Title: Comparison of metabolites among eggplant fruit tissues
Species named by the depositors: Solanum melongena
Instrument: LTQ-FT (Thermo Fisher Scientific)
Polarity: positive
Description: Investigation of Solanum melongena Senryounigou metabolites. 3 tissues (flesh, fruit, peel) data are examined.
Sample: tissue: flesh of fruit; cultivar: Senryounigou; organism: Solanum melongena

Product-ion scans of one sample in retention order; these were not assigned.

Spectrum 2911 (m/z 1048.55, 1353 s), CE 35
strong (>30%): 415.31
medium (5-30%): 578.40 577.39 416.27 397.24
weak (<5%): 885.19 870.40 867.76 739.27 723.08 721.38 669.39 561.45 559.26 543.28 541.38 470.85 413.43 399.35 398.34 379.39 361.47

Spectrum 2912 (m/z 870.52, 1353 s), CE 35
strong (>30%): 851.57 850.52
medium (5-30%): 852.52
weak (<5%): 853.63 704.59 414.45 396.45 253.23

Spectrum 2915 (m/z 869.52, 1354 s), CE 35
strong (>30%): 851.55 850.50
medium (5-30%): 852.53
weak (<5%): 853.57 722.56 396.55

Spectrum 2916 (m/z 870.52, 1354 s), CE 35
strong (>30%): 851.56 850.59
medium (5-30%): 852.58
weak (<5%): 853.73 722.53 704.58 414.48 396.39

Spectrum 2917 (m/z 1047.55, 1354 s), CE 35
strong (>30%): 415.32
medium (5-30%): 723.26 577.36 559.42 397.26
weak (<5%): 1011.41 885.29 867.53 739.54 705.45 561.12 543.19 541.29 525.55 507.37 416.30 413.35 411.42 379.27 308.74

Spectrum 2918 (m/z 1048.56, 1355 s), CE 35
strong (>30%): 415.34
medium (5-30%): 723.39 577.31 416.46 397.34
weak (<5%): 886.25 885.28 739.33 724.42 722.22 705.38 578.27 561.47 559.69 559.08 542.39 541.33 411.33 398.31 379.54 361.49 309.23

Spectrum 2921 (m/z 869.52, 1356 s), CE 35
strong (>30%): 851.59 850.58
medium (5-30%): 852.56
weak (<5%): 853.71 722.62 705.51 414.43 396.48 253.33

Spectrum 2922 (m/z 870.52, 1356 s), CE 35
strong (>30%): 851.56 850.56
medium (5-30%): 852.62
weak (<5%): 853.58 722.71 396.46

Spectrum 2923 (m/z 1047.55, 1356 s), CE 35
strong (>30%): 415.41
medium (5-30%): 577.30 559.38 397.36
weak (<5%): 1011.50 885.60 884.98 884.21 883.40 867.43 739.28 723.27 561.10 543.25 541.36 523.59 433.15 416.47 398.50 395.49 379.47 309.11

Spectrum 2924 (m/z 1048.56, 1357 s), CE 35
strong (>30%): 415.31
medium (5-30%): 885.37 577.31 559.36 416.41 397.29
weak (<5%): 1011.40 884.58 883.20 739.38 724.40 723.41 722.76 705.45 578.39 561.35 541.56 523.15 470.80 398.40 379.31 308.99

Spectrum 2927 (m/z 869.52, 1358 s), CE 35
strong (>30%): 851.56 850.57
medium (5-30%): 852.52
weak (<5%): 853.59 414.50 396.50

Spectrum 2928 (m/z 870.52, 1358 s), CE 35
strong (>30%): 851.58 850.57
medium (5-30%): 852.62
weak (<5%): 853.67 704.51 396.33

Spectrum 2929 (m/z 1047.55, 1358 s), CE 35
strong (>30%): 415.32
medium (5-30%): 577.41 397.33
weak (<5%): 1011.55 885.64 885.00 867.51 865.44 807.09 778.46 738.83 722.97 721.48 576.72 543.37 541.38 500.51 493.24 459.46 416.37 413.47 309.06

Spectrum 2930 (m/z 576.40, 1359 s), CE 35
strong (>30%): 559.51 558.43
medium (5-30%): 253.17
weak (<5%): 560.55 415.34 396.30 378.41 271.26 254.29

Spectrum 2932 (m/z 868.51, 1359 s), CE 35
strong (>30%): 851.58 850.54
medium (5-30%): 852.64
weak (<5%): 396.41

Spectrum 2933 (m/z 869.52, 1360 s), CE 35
strong (>30%): 851.53 850.56
medium (5-30%): 852.55
weak (<5%): 853.69 722.60 704.48 414.42 396.42 253.18

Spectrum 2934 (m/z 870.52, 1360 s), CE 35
strong (>30%): 851.54 850.55
medium (5-30%): 852.54
weak (<5%): 853.55 704.53 414.43 396.36

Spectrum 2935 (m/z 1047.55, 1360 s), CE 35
strong (>30%): 415.36 397.37
medium (5-30%): 885.46 723.11 577.28 416.40
weak (<5%): 1018.90 883.23 868.43 740.41 739.13 730.69 721.23 705.18 561.58 559.52 543.37 507.31 413.50 411.49 379.37 308.94

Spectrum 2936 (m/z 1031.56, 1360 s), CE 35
strong (>30%): 869.30 415.41
medium (5-30%): 725.13 723.28 577.32 397.37
weak (<5%): 995.43 981.64 870.44 867.23 851.66 849.54 705.43 687.53 669.23 579.25 561.19 543.23 541.42 379.34 309.21 293.15

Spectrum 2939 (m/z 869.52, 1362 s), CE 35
strong (>30%): 851.55 850.59
medium (5-30%): 852.58
weak (<5%): 853.67 722.56 704.54 396.48 378.53

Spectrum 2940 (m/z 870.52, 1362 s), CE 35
strong (>30%): 851.59 850.58
medium (5-30%): 852.61
weak (<5%): 853.78 704.51 414.52 396.41

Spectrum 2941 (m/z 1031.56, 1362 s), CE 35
strong (>30%): 869.31 415.28
medium (5-30%): 870.22 725.04 723.40 577.36 397.20
weak (<5%): 995.43 885.39 867.64 851.50 849.23 705.33 669.44 579.20 561.38 559.57 543.41 525.38 507.46 399.20 379.40

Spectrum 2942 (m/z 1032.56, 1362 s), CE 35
strong (>30%): 870.41 869.31 415.30
medium (5-30%): 725.37 723.28 577.33 416.25 397.31
weak (<5%): 995.40 851.14 815.00 724.41 705.21 579.22 578.43 561.38 559.31 541.18 525.39 523.40 491.38 309.07

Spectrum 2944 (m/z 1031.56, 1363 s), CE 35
strong (>30%): 869.33 415.39
medium (5-30%): 725.21 723.42 577.36 397.29
weak (<5%): 995.44 870.56 739.44 722.72 721.55 687.40 579.16 575.51 561.37 559.30 417.39 411.53 379.37 293.28

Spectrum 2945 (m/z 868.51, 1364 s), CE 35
strong (>30%): 851.57 850.59
medium (5-30%): 852.64
weak (<5%): 722.60 705.52

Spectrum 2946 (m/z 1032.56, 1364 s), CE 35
strong (>30%): 870.42 869.34 415.29
medium (5-30%): 725.32 723.33 577.46 416.35 397.26
weak (<5%): 996.46 995.60 977.54 724.41 578.45 561.40 559.53 543.31 507.55 433.37 412.95 395.51 379.45 293.20

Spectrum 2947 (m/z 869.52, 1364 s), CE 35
strong (>30%): 851.61 850.59
medium (5-30%): 852.58
weak (<5%): 853.69 722.49 704.50 396.48 378.44

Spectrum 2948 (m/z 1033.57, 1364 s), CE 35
strong (>30%): 870.35 869.33 415.30
medium (5-30%): 871.29 725.33 724.41 723.26 578.38 577.32 416.43 397.28
weak (<5%): 995.45 739.38 726.02 579.36 561.41 559.28 543.37 541.36 433.30 398.33 379.46

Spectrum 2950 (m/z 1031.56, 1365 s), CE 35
strong (>30%): 869.36 415.31
medium (5-30%): 723.44 577.32 397.38
weak (<5%): 995.44 870.27 851.07 739.17 725.23 722.81 705.34 687.34 579.18 561.45 559.41 541.41 433.29 413.51 411.37 379.35 293.07

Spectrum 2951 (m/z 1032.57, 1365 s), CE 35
strong (>30%): 870.46 869.35 415.33
medium (5-30%): 724.85 723.51 578.48 577.38 416.34 397.35
weak (<5%): 995.59 994.96 725.55 722.73 705.39 579.36 559.28 543.35 525.35 507.32 433.17 398.33 379.56

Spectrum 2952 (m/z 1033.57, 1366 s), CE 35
strong (>30%): 870.39 869.33 415.35
medium (5-30%): 871.41 724.43 723.30 578.35 577.31 416.36 397.31
weak (<5%): 995.38 739.53 726.24 725.38 705.41 687.01 579.37 543.00 433.31 417.45 398.54 379.42

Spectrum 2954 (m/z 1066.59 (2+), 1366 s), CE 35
strong (>30%): 1031.29
weak (<5%): 1099.19 1046.38 1039.25 1037.72 1028.56 994.33 882.58 862.81 757.43 749.55 729.21

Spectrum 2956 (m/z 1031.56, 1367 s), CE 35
strong (>30%): 869.31 415.42
medium (5-30%): 723.37 577.37 397.30
weak (<5%): 995.33 977.45 885.29 870.21 833.22 725.14 721.74 579.11 561.40 559.28 543.28 541.42 433.33 416.36 379.53 361.44 293.17

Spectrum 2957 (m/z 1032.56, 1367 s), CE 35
strong (>30%): 870.44 869.35 415.34
medium (5-30%): 868.75 725.31 723.28 577.28 416.38 397.18
weak (<5%): 995.47 852.90 739.15 724.49 578.23 561.23 543.41 541.38 413.28 411.37 399.55 398.40 379.30

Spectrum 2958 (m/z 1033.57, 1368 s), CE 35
strong (>30%): 870.34 869.36 415.29
medium (5-30%): 871.46 868.72 725.22 723.33 578.41 577.33 416.32 397.35
weak (<5%): 995.52 724.41 705.25 669.32 579.56 559.29 543.41 433.25 417.20 398.35 379.50

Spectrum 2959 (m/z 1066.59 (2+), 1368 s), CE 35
strong (>30%): 1031.38
medium (5-30%): 1278.65 1017.59 609.30
weak (<5%): 1037.67 1013.83 1011.57 1001.30 994.78 948.55 917.90 905.39 863.57 856.77 852.77 821.26 781.10 654.57 631.31 415.06 406.61 397.47

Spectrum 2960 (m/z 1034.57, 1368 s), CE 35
strong (>30%): 871.40 870.45 869.81 416.37 415.27
medium (5-30%): 725.41 724.31 723.40 579.49 578.37 577.36 417.38 398.37 397.17 380.36
weak (<5%): 996.35 872.37 868.56 726.27 560.40 399.45 379.38

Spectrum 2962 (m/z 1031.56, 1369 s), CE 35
strong (>30%): 869.35 415.42
medium (5-30%): 725.36 723.42 577.38 397.31
weak (<5%): 995.34 977.43 870.50 867.39 833.14 724.54 721.39 705.40 579.49 561.48 559.33 541.57 525.27 399.31 395.26 379.33

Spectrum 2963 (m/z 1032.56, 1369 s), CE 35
strong (>30%): 870.42 869.34 415.37
medium (5-30%): 724.48 723.26 577.40 416.34 397.31
weak (<5%): 995.38 851.33 833.45 726.24 725.35 705.32 578.55 560.50 559.29 543.22 525.35 433.31 379.49 293.19

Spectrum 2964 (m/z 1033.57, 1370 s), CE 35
strong (>30%): 870.41 869.38 415.32
medium (5-30%): 871.44 725.34 724.47 723.33 579.31 578.41 577.35 416.32 397.38
weak (<5%): 996.48 995.47 726.48 721.40 559.50 543.52 541.27 417.36 398.51 379.37

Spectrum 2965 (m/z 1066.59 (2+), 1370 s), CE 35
strong (>30%): 1031.37
medium (5-30%): 994.64 863.69
weak (<5%): 1046.92 1037.60 1012.42 981.31 976.98 950.59 949.87 948.75 881.92 869.50 856.68 838.96 787.26 785.55 781.42 725.60 723.82 620.16 473.51

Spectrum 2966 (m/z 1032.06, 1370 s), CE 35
strong (>30%): 870.45 869.30 415.26
medium (5-30%): 725.20 723.21 577.27 416.35 397.29
weak (<5%): 995.60 739.08 726.22 724.46 705.41 687.52 669.47 578.37 561.31 559.29 543.48 433.23 398.45 379.36

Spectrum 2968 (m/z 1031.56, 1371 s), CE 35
strong (>30%): 869.32 415.35
medium (5-30%): 725.19 723.29 577.38 397.29
weak (<5%): 995.40 870.18 849.51 815.48 721.62 705.40 687.28 669.64 579.35 561.30 543.27 525.38 507.36 433.38 411.32 379.41

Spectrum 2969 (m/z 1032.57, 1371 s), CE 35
strong (>30%): 870.44 869.35 415.28
medium (5-30%): 725.27 724.41 723.33 578.42 577.40 416.32 397.38 379.47
weak (<5%): 995.39 849.69 726.26 705.52 561.44 559.47 543.25 525.49 433.30 398.44 380.61

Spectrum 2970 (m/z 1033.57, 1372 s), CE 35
strong (>30%): 870.35 869.32 415.33
medium (5-30%): 871.37 725.37 724.43 723.33 579.21 578.35 577.34 416.34 397.43
weak (<5%): 995.37 885.48 739.26 561.38 560.47 559.49 525.41 433.24 417.29 398.28

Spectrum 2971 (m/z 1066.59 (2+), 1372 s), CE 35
strong (>30%): 1031.38
medium (5-30%): 1037.74 994.98 868.47
weak (<5%): 1049.48 1046.43 996.68 981.00 976.98 869.51 867.64 863.97 863.37 838.20 755.31 739.34 722.95 709.27 693.47 607.18 592.47 415.53

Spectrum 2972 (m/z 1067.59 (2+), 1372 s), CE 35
strong (>30%): 1031.26
medium (5-30%): 1032.37
weak (<5%): 1136.61 1085.16 1038.10 869.27 855.75 811.98 777.58 727.87 619.58 577.29 415.35

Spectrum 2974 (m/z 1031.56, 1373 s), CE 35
strong (>30%): 869.44 415.37
medium (5-30%): 868.78 723.29 577.30 397.36
weak (<5%): 995.46 870.44 851.49 724.87 705.20 579.16 559.33 543.32 541.31 507.40 437.28 433.23 411.50 401.26 379.43 293.16

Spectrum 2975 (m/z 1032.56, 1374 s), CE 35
strong (>30%): 870.34 869.35 415.33
medium (5-30%): 725.29 723.30 577.27 416.37 397.46
weak (<5%): 995.57 726.24 724.38 705.47 579.27 578.31 561.42 559.34 543.32 525.52 433.32 414.70 380.59 379.29

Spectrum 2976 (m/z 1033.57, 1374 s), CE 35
strong (>30%): 870.35 869.35 415.27
medium (5-30%): 871.48 725.30 724.38 723.25 578.30 577.36 416.22 397.34
weak (<5%): 995.39 885.29 721.58 687.43 579.42 561.23 543.41 541.55 433.21 398.38 379.60

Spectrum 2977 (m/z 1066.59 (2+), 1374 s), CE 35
strong (>30%): 1031.44
medium (5-30%): 1030.79 932.69 874.35 864.63 361.23
weak (<5%): 1046.42 1039.90 1038.83 1037.69 1029.46 1006.96 976.77 968.33 920.58 881.56 869.42 856.84 836.70 592.19 579.50 379.26

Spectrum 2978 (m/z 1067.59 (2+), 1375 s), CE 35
strong (>30%): 1031.27
medium (5-30%): 1032.39
weak (<5%): 1038.57 1037.43 1033.21 1022.11 995.54 993.44 949.69 941.43 873.81 870.31 869.53 864.67 863.71 838.61 820.94 814.79 687.40 576.99 415.94 414.99

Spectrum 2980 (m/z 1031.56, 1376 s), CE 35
strong (>30%): 869.30 415.29
medium (5-30%): 723.38 577.31 397.41
weak (<5%): 1006.98 995.39 870.33 867.49 833.55 725.50 724.80 722.74 705.50 687.20 579.22 561.43 543.25 541.59 525.11 433.31 379.36

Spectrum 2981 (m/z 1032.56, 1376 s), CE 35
strong (>30%): 870.39 869.38 415.29
medium (5-30%): 724.41 723.33 577.38 416.42 397.34
weak (<5%): 995.41 849.53 739.54 726.43 725.27 705.49 669.52 578.39 559.48 543.38 541.46 525.42 433.41 379.40

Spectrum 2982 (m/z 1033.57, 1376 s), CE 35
strong (>30%): 870.35 869.38 415.38
medium (5-30%): 871.45 725.24 724.35 723.23 578.37 577.34 416.35 397.25
weak (<5%): 996.03 726.28 705.32 579.37 561.45 559.38 543.49 434.24 417.45 398.24 379.42

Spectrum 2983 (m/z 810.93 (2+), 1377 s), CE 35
strong (>30%): 736.65 680.09
medium (5-30%): 1222.65 1221.58 1165.57 1164.58 1066.56 1065.51 793.18 788.67 787.95 737.59 727.59 722.66 681.05 666.55 665.87
weak (<5%): 1166.61 994.51 794.12 723.66 308.26

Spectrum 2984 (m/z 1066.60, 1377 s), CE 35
strong (>30%): 1031.39
medium (5-30%): 994.67 971.47 948.69 919.54 865.02 766.89 478.13
weak (<5%): 1047.46 1033.26 1022.91 1021.70 981.78 950.46 902.57 882.67 849.48 772.19 750.64 727.20 654.41 636.38

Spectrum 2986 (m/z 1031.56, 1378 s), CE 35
strong (>30%): 869.35 415.35
medium (5-30%): 723.39 577.40 397.27
weak (<5%): 995.35 870.25 851.64 850.94 725.09 689.27 687.36 579.32 561.34 559.52 543.32 525.44 433.24 413.61 411.32 379.41 293.09

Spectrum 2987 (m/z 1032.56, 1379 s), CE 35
strong (>30%): 870.44 869.36 415.38
medium (5-30%): 724.30 723.32 578.31 577.27 416.39 397.30
weak (<5%): 995.30 850.73 833.55 739.12 726.23 725.15 562.42 561.28 559.47 543.38 541.28 379.42 293.25

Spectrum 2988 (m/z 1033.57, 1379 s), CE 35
strong (>30%): 870.36 869.39 415.32
medium (5-30%): 871.34 725.50 724.45 723.31 578.31 577.31 416.44 397.24
weak (<5%): 996.46 995.46 726.31 579.31 559.29 543.28 433.20 417.44 398.22 380.44 379.34
